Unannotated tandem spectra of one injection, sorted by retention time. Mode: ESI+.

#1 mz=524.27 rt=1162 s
273.0775 (100), 274.1657 (83), 397.2198 (3), 461.1308 (5), 463.3226 (2), 479.3419 (3), 481.1162 (5), 487.3107 (2), 488.0735 (4), 489.2245 (4), 505.3443 (3), 506.2051 (15), 507.0516 (11), 515.2584 (3)

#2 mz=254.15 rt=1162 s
92.9412 (4), 104.9392 (4), 107.0010 (5), 110.9822 (4), 119.0247 (8), 121.0187 (12), 124.9626 (10), 138.9466 (14), 140.0558 (3), 147.0629 (72), 148.0058 (27), 152.9555 (15), 154.0186 (4), 164.0062 (3), 164.9372 (16), 166.0161 (5), 173.1269 (4), 179.0128 (12), 180.0163 (7), 180.9997 (64), 182.1091 (23), 191.0825 (4), 192.1048 (12), 193.0900 (88), 194.0980 (34), 200.1314 (27), 201.1616 (31), 202.1128 (14), 203.1864 (4), 205.0831 (5), 206.1015 (15), 207.0680 (100), 208.1092 (37), 234.1953 (3), 235.0907 (39), 236.0541 (34)

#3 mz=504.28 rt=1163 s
166.0943 (3), 191.0665 (3), 193.0529 (3), 207.2120 (3), 251.0684 (38), 252.0960 (55), 253.0519 (100), 254.1333 (81), 441.1509 (5), 461.0595 (3), 468.0699 (3), 468.8911 (11), 485.2293 (3), 486.1311 (24), 486.9753 (10)

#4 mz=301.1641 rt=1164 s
112.9232 (13), 144.9089 (3), 147.1317 (3), 149.1662 (2), 155.1185 (2), 189.0889 (4), 195.2503 (3), 199.1342 (3), 201.1392 (5), 209.0850 (3), 213.1132 (4), 217.0555 (3), 227.1223 (5), 229.0891 (3), 231.2371 (2), 237.1934 (4), 241.1511 (9), 242.2675 (3), 243.1597 (5), 245.0739 (4), 247.2526 (3), 255.0820 (59), 256.0036 (14), 257.0146 (6), 258.9895 (7), 259.9595 (3), 265.0807 (11), 268.9432 (4), 273.1439 (8), 282.1572 (8), 283.1231 (100), 284.1044 (8), 286.2056 (6)

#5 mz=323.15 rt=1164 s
193.0643 (3), 195.0132 (2), 209.0975 (2), 251.0873 (100), 259.1186 (2), 263.1342 (3), 267.1425 (3), 276.9290 (4), 278.9696 (2), 281.0495 (2), 287.1074 (8), 291.1795 (3), 295.1532 (3), 305.1485 (41), 306.1334 (4)

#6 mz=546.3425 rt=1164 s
261.1411 (4), 273.1805 (6), 297.0992 (4), 309.3169 (4), 331.3286 (4), 332.9508 (4), 364.9033 (7), 366.4163 (4), 379.1917 (3), 416.9277 (3), 419.1255 (23), 419.9966 (7), 429.3409 (6), 432.1885 (4), 437.2888 (5), 441.2795 (3), 465.0402 (7), 467.1106 (13), 484.2460 (3), 485.4575 (8), 487.3245 (42), 488.5413 (17), 492.0147 (3), 493.1609 (6), 501.2161 (6), 502.2560 (18), 503.1944 (9), 511.1596 (19), 512.0733 (9), 514.9122 (7), 515.8953 (6), 518.0733 (6), 519.2764 (5), 529.1212 (100), 530.1616 (19), 538.0881 (5)

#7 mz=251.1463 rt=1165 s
163.0986 (16), 177.0768 (9), 179.1085 (16), 191.0350 (93), 199.1258 (7), 200.0862 (40), 201.0291 (2), 204.0499 (4), 205.0504 (100), 233.0755 (34)

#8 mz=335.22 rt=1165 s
148.9562 (3), 189.0766 (3), 191.1894 (3), 207.1509 (3), 211.0929 (2), 231.0986 (3), 233.1086 (3), 245.0885 (4), 247.1562 (3), 257.1906 (2), 261.1447 (3), 271.0745 (11), 273.0160 (2), 275.1012 (8), 277.1651 (4), 279.1664 (2), 281.2344 (3), 287.2619 (2), 289.1220 (30), 291.2314 (3), 293.2475 (2), 299.1586 (22), 303.2631 (3), 307.0228 (3), 317.1010 (100), 317.9904 (3)

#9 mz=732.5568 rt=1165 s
346.0771 (9), 393.2561 (8), 408.4928 (5), 412.3398 (11), 430.9804 (6), 476.4268 (7), 478.1783 (6), 481.2495 (9), 489.3007 (6), 496.2187 (8), 509.2158 (13), 541.4592 (5), 545.2510 (6), 560.5609 (9), 578.2543 (9), 605.2415 (6), 643.5607 (9), 644.2681 (8), 654.1977 (5), 658.7805 (6), 660.1996 (7), 669.4814 (10), 670.3513 (20), 672.6147 (21), 678.9508 (7), 688.2637 (26), 689.7393 (5), 695.1602 (11), 696.2125 (100), 697.1349 (27), 700.4962 (14), 703.0562 (8), 704.9656 (8), 713.2839 (5), 714.1030 (89), 715.2023 (80)

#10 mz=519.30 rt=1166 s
251.2249 (16), 263.2594 (3), 265.2614 (3), 301.3625 (2), 323.1307 (3), 341.1964 (4), 343.2269 (3), 373.2284 (8), 383.8062 (5), 391.3648 (6), 421.4579 (2), 431.1981 (12), 438.4406 (3), 439.3147 (7), 455.1865 (5), 456.1000 (3), 456.8378 (4), 459.3509 (6), 465.3641 (3), 471.1972 (5), 472.4412 (7), 473.1373 (8), 474.1129 (13), 475.1901 (7), 475.8408 (4), 479.4439 (3), 483.1173 (20), 484.1947 (6), 491.9279 (2), 500.1348 (4), 501.0527 (100), 502.1441 (14)

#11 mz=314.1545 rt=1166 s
153.0690 (8), 165.1345 (5), 173.1138 (3), 176.1080 (3), 192.0909 (3), 217.0633 (3), 222.1741 (11), 223.2560 (5), 226.2182 (3), 229.1673 (9), 230.1644 (21), 232.1208 (5), 240.0440 (4), 251.1848 (9), 252.0652 (5), 254.1970 (8), 255.0354 (3), 258.0290 (5), 268.1216 (34), 269.1024 (60), 270.1186 (4), 271.1187 (3), 272.2207 (7), 278.1031 (8), 282.1691 (6), 286.3223 (8), 296.0825 (100), 296.9626 (24)

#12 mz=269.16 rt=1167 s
108.9037 (2), 127.1409 (3), 147.1542 (5), 155.9929 (7), 187.1878 (3), 195.0992 (2), 197.0863 (4), 199.0632 (5), 201.2513 (4), 207.0287 (2), 208.9961 (5), 211.1758 (3), 223.1832 (13), 225.1835 (4), 227.1327 (4), 233.1210 (14), 235.1590 (7), 241.0286 (5), 251.0606 (100), 252.0636 (3)

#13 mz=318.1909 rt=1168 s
112.9471 (32), 171.0954 (3), 175.1551 (2), 175.9892 (5), 184.9837 (3), 189.0362 (4), 202.2494 (3), 204.1151 (4), 216.1346 (4), 218.0406 (3), 230.2849 (2), 232.1534 (3), 236.9332 (3), 246.2208 (3), 248.0784 (2), 252.0819 (4), 254.1919 (5), 256.2628 (9), 257.1706 (2), 258.1168 (4), 260.1549 (3), 272.2073 (18), 273.0720 (3), 274.1205 (7), 276.0697 (5), 282.0330 (10), 290.1886 (4), 300.2884 (100), 300.9922 (91), 303.1802 (5)

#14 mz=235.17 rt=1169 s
97.0539 (3), 121.0628 (3), 135.0896 (3), 136.8932 (3), 147.0303 (9), 151.0566 (7), 153.1615 (2), 161.0171 (5), 163.0159 (7), 165.0415 (9), 175.0576 (14), 177.1420 (6), 179.1673 (33), 189.1431 (24), 190.1447 (5), 191.0493 (6), 191.9404 (2), 193.0563 (26), 199.1417 (9), 201.1976 (2), 203.0850 (2), 204.9328 (2), 207.0772 (61), 217.0572 (100), 218.2031 (5), 220.1307 (4)

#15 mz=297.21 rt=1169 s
130.0054 (3), 131.1245 (4), 169.1247 (2), 195.0833 (2), 211.1543 (4), 213.0775 (2), 233.2538 (2), 237.1916 (6), 239.2159 (6), 241.1778 (3), 243.1914 (2), 251.0855 (15), 252.1641 (8), 254.1330 (3), 255.1377 (2), 261.0381 (10), 269.0998 (5), 278.2071 (23), 279.1072 (100), 279.9934 (3)

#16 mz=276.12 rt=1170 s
144.8660 (4), 146.0081 (4), 159.1194 (13), 161.0528 (5), 163.0320 (3), 164.1150 (6), 172.7928 (12), 174.1720 (8), 182.0780 (6), 189.1829 (7), 190.0258 (4), 191.9330 (3), 200.1653 (4), 202.1308 (8), 203.9429 (4), 214.1862 (3), 216.2227 (8), 217.0200 (7), 220.1123 (6), 221.2391 (3), 230.1899 (21), 230.9716 (5), 232.1584 (16), 232.8842 (13), 234.0666 (22), 239.2719 (4), 240.1382 (11), 244.0319 (9), 246.0174 (7), 247.0233 (5), 247.9586 (16), 254.8730 (5), 257.1914 (15), 258.1199 (100), 259.0319 (28), 261.1598 (6)

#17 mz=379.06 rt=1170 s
128.1423 (5), 145.1208 (3), 159.0482 (2), 161.0700 (2), 163.1254 (5), 173.0456 (4), 175.1875 (3), 179.1136 (3), 182.0158 (6), 191.0704 (5), 201.0338 (8), 203.0125 (3), 205.0491 (9), 209.0030 (2), 210.0848 (3), 217.2128 (3), 219.1149 (3), 223.1066 (17), 233.0727 (11), 234.2140 (3), 235.1432 (37), 246.1210 (13), 251.0635 (25), 252.0194 (100), 252.9896 (3), 317.0555 (3), 318.2955 (3), 319.0974 (6), 333.0284 (11), 334.2126 (3), 343.0438 (11), 351.0540 (3), 360.1248 (16), 361.0339 (67), 362.0777 (4)

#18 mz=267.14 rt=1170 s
139.1189 (3), 149.1707 (2), 151.0670 (4), 153.0519 (7), 159.1312 (2), 164.9982 (5), 169.1093 (2), 179.1470 (3), 181.0548 (6), 183.2147 (2), 189.1751 (3), 192.9997 (7), 194.9899 (13), 197.1253 (2), 203.1962 (3), 205.0108 (2), 207.0364 (8), 209.0849 (4), 211.1683 (4), 219.1914 (8), 221.0652 (18), 222.2406 (2), 225.1144 (7), 231.2065 (8), 239.0590 (10), 249.0371 (100), 250.1122 (6)

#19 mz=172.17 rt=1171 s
59.9001 (3), 73.9853 (2), 88.9817 (4), 90.1081 (2), 115.9722 (50), 130.0993 (100), 130.9524 (3), 144.0415 (3), 154.0697 (4), 157.0321 (12)

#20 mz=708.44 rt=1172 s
354.1016 (18), 404.1462 (35), 415.3376 (10), 430.3118 (13), 433.3379 (21), 442.2317 (16), 462.3780 (17), 489.0121 (17), 524.1555 (20), 548.2927 (11), 560.3724 (10), 563.0888 (28), 580.2361 (23), 602.5486 (17), 605.2200 (20), 609.0726 (20), 610.0336 (20), 611.5104 (12), 622.2484 (14), 625.9221 (21), 627.9529 (13), 628.6975 (22), 636.5540 (21), 644.2343 (18), 645.5871 (14), 662.9318 (15), 663.4874 (33), 665.1888 (13), 672.2179 (44), 673.1165 (19), 676.2534 (20), 679.5450 (16), 689.7943 (88), 690.5198 (100), 691.2361 (36), 691.9528 (25)

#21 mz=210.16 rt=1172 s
88.9858 (4), 121.9364 (5), 125.9628 (9), 126.9485 (4), 136.9782 (2), 139.0243 (3), 150.1351 (5), 154.1369 (2), 164.1894 (14), 166.1682 (7), 168.1635 (4), 168.9483 (2), 173.9090 (3), 183.0497 (2), 190.1801 (3), 192.0420 (45), 193.0364 (16), 194.1460 (9), 194.9899 (100)

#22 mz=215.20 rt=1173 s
80.9583 (3), 83.0161 (10), 94.9368 (6), 97.0068 (8), 101.1135 (2), 109.0489 (10), 123.0154 (15), 126.0041 (2), 154.9367 (2), 159.1123 (4), 169.0777 (6), 171.0390 (3), 172.9748 (4), 174.0121 (3), 179.0852 (49), 186.9991 (8), 197.1046 (100), 197.8455 (5), 202.8613 (3)

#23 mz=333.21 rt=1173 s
187.1792 (3), 189.0989 (3), 203.1620 (3), 206.1006 (4), 219.0972 (4), 223.2065 (3), 235.1597 (3), 243.1856 (3), 245.1550 (3), 251.1923 (10), 255.2865 (3), 269.2216 (4), 271.2465 (4), 273.1127 (6), 285.1972 (4), 287.1323 (17), 289.0193 (3), 291.1289 (5), 297.0900 (21), 305.1508 (9), 315.0995 (100), 315.9831 (3)

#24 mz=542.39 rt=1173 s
165.1460 (2), 233.1554 (5), 274.8645 (2), 349.1799 (2), 369.4073 (2), 385.1736 (2), 396.2341 (4), 415.2347 (10), 461.1558 (6), 461.9320 (7), 479.1727 (12), 481.3130 (3), 482.5281 (4), 483.0977 (3), 496.5233 (5), 497.1458 (11), 498.1709 (4), 499.3954 (5), 501.2519 (5), 506.2104 (4), 507.0878 (8), 507.5880 (3), 510.9154 (5), 524.0624 (17), 525.0306 (100), 525.6271 (4)

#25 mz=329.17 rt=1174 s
99.0598 (2), 133.0009 (6), 145.0455 (3), 160.9946 (2), 164.8955 (13), 172.9707 (3), 175.0346 (6), 176.9861 (2), 189.1079 (3), 201.1957 (3), 202.0880 (3), 209.0323 (4), 217.1421 (14), 245.1601 (4), 247.0941 (48), 250.9466 (13), 252.8674 (27), 255.2010 (4), 257.1503 (2), 265.1836 (6), 269.1688 (7), 273.1248 (4), 283.1323 (16), 284.2649 (4), 285.2356 (6), 287.2742 (3), 293.0587 (10), 296.9911 (3), 301.0977 (6), 310.1597 (2), 311.0566 (100), 312.2452 (3)

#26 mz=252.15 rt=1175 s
149.0155 (6), 163.0010 (21), 164.0422 (8), 176.9756 (14), 178.0542 (4), 179.0205 (14), 180.0253 (5), 181.0521 (2), 190.9827 (95), 192.0420 (32), 199.1913 (4), 200.1270 (29), 201.1385 (14), 204.1512 (4), 205.0371 (100), 206.0661 (34), 233.0620 (23), 234.1328 (12)

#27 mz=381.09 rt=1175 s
196.1816 (2), 235.0466 (3), 237.1942 (2), 253.2775 (3), 254.1586 (3), 309.2008 (3), 321.0902 (3), 323.0163 (3), 325.3367 (3), 335.1964 (12), 336.0877 (5), 337.0963 (7), 339.0042 (3), 344.4167 (3), 345.0544 (15), 348.7663 (4), 353.2439 (5), 362.1898 (12), 363.0541 (100), 364.2057 (7)

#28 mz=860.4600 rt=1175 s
326.2267 (23), 371.2079 (16), 380.1303 (5), 401.2777 (9), 419.1688 (9), 460.3104 (5), 466.4937 (7), 479.2143 (6), 519.0510 (19), 540.1374 (6), 569.3669 (11), 643.1302 (4), 644.1454 (6), 662.4586 (69), 671.9970 (18), 672.6964 (3), 690.3989 (10), 693.1046 (6), 714.7588 (14), 715.6912 (11), 742.4288 (3), 743.2810 (27), 748.7707 (5), 777.9984 (3), 780.0349 (3), 786.0052 (4), 788.6385 (4), 789.3961 (35), 802.0422 (9), 815.5922 (6), 816.3002 (6), 824.5640 (7), 828.3929 (4), 832.3464 (29), 841.7646 (10), 842.3626 (100)

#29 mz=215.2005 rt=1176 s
83.0115 (5), 95.0529 (4), 95.9574 (5), 96.9816 (4), 109.9877 (4), 123.1242 (3), 156.0664 (3), 158.1055 (3), 174.0560 (2), 174.8858 (6), 180.0388 (28), 184.1064 (2), 188.0303 (7), 198.1579 (100), 199.1178 (3)

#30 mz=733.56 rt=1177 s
245.2104 (6), 254.3174 (6), 331.1692 (14), 371.1638 (9), 447.3477 (17), 474.2026 (9), 503.0652 (7), 509.1409 (15), 544.4497 (10), 545.1652 (8), 558.0604 (12), 574.6615 (21), 587.2413 (8), 589.3611 (8), 593.3148 (15), 605.6886 (11), 650.5276 (6), 651.3541 (10), 653.0345 (7), 654.0906 (12), 661.2045 (6), 664.9948 (11), 670.7172 (39), 673.1685 (11), 675.0773 (18), 679.4503 (6), 688.3110 (15), 689.3061 (20), 690.0765 (8), 697.5277 (13), 698.1442 (22), 703.6262 (5), 705.2866 (20), 712.9919 (17), 715.1383 (100), 716.2236 (9)

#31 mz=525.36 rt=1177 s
159.0789 (3), 215.0007 (6), 274.2446 (3), 275.1337 (12), 303.2484 (3), 309.3596 (4), 353.2039 (4), 360.9103 (4), 365.2250 (7), 379.1187 (4), 397.1531 (16), 409.1555 (4), 410.9785 (3), 414.9146 (3), 424.1172 (3), 425.2018 (5), 437.0625 (3), 441.1243 (4), 444.2353 (4), 445.0669 (3), 461.3074 (4), 462.2986 (7), 463.4515 (7), 465.1389 (6), 470.8179 (6), 479.7652 (14), 481.1772 (17), 489.1388 (11), 489.7159 (4), 490.2744 (3), 490.8331 (4), 493.2414 (5), 495.2625 (3), 497.1458 (8), 507.1438 (100), 508.1867 (30)

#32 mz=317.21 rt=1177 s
161.0946 (4), 162.9758 (4), 164.9509 (2), 175.2104 (2), 177.0085 (3), 189.0632 (3), 198.9948 (3), 205.2612 (2), 215.2027 (5), 217.0871 (6), 228.2085 (3), 229.1489 (4), 235.1058 (3), 237.1307 (3), 243.1308 (5), 245.2346 (3), 251.1322 (3), 252.9886 (5), 255.2090 (5), 257.2083 (8), 259.0333 (4), 261.0761 (5), 271.1812 (23), 273.2896 (2), 274.8748 (3), 281.0739 (12), 285.2372 (3), 287.2850 (3), 288.1568 (3), 289.2636 (7), 299.1168 (100)

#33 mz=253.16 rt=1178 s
93.0109 (4), 105.0298 (4), 107.0429 (8), 118.9496 (9), 120.9782 (15), 124.9687 (8), 135.0288 (8), 137.0345 (4), 139.0211 (10), 147.0367 (100), 149.0434 (6), 150.9517 (4), 153.0505 (14), 159.0664 (5), 160.9904 (4), 162.9949 (6), 164.9566 (8), 173.0206 (6), 174.9910 (4), 177.0510 (19), 178.9680 (6), 181.0362 (47), 191.0408 (12), 191.9834 (14), 192.9961 (18), 200.1144 (4), 201.1286 (19), 203.1233 (25), 205.0890 (4), 206.0615 (10), 207.0689 (18), 217.1421 (4), 219.1977 (4), 234.2138 (5), 235.0649 (49), 236.1328 (5)

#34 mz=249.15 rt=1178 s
106.9793 (2), 121.0575 (2), 137.0847 (4), 150.8809 (10), 160.9348 (3), 164.9694 (100), 173.0321 (3), 175.0721 (4), 179.0224 (47), 187.1367 (5), 189.1909 (6), 192.9935 (30), 203.1250 (5), 205.1093 (6), 207.0488 (5), 213.0103 (13), 219.1526 (3), 221.0249 (6), 231.0908 (71), 231.9563 (3)

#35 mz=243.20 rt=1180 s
130.1597 (4), 131.1287 (4), 154.9594 (2), 169.0487 (4), 187.1732 (2), 189.1010 (15), 197.0209 (2), 201.1598 (4), 207.0534 (100), 215.0887 (7), 225.0622 (78), 226.0752 (5)

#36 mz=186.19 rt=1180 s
73.9106 (2), 126.0302 (3), 130.0675 (100), 144.0290 (3), 167.9576 (10)

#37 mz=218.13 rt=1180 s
85.9776 (3), 103.8503 (5), 126.0941 (3), 133.9856 (5), 144.0379 (6), 145.9845 (100), 152.0217 (6), 154.0828 (5), 158.0247 (4), 161.9669 (40), 164.0389 (32), 168.0121 (4), 175.0132 (3), 175.9667 (23), 182.0624 (5), 186.1111 (4), 188.0874 (7), 190.1682 (3), 200.0962 (21), 201.0725 (2), 203.1604 (4)

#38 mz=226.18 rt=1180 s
149.0095 (4), 167.0425 (4), 167.9331 (7), 171.0013 (4), 181.1157 (10), 185.0320 (9), 186.0585 (2), 191.1512 (14), 199.0687 (9), 209.1358 (100), 210.0526 (5), 212.2219 (3)

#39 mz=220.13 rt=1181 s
81.0893 (2), 85.9374 (3), 91.9870 (6), 93.0454 (3), 95.0161 (3), 97.0462 (2), 100.0705 (2), 105.8933 (10), 106.9608 (5), 107.9798 (4), 108.9197 (3), 111.0050 (3), 135.9399 (5), 145.9806 (9), 147.0540 (7), 147.9579 (100), 149.0684 (31), 152.0443 (5), 154.0848 (3), 160.0510 (4), 163.0425 (4), 164.0377 (67), 165.1256 (5), 167.1165 (33), 176.0237 (3), 177.1075 (3), 177.9968 (25), 179.0439 (2), 181.9426 (2), 184.0807 (29), 190.1351 (4), 191.9915 (7), 201.0128 (4), 202.0285 (24), 203.1434 (10)

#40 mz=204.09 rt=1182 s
125.9618 (68), 134.0153 (9), 137.9337 (16), 144.0287 (6), 148.0254 (2), 159.9651 (2), 161.0195 (4), 162.0130 (7), 163.0809 (4), 167.9661 (34), 175.0740 (2), 176.0958 (8), 186.0113 (100), 186.9538 (3), 189.1027 (21)

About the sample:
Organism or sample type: Spheciospongia vesparium
Mass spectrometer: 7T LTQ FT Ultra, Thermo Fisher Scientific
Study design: Dissolved organic matter in reef seawater was profiled to test how sponge metabolism changes its composition. Seawater entering (inhalant) and exiting (exhalent) two Caribbean sponge species was compared with off reef seawater.
This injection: material: seawater dissolved organic matter extract; method: reverse phase LC, positive ESI, FT-ICR; setting: near-shore hard bottom reef; treatment: exhalent seawater
Study: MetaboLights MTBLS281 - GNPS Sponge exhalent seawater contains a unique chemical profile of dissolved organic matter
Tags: Coral reef sea water
Accession: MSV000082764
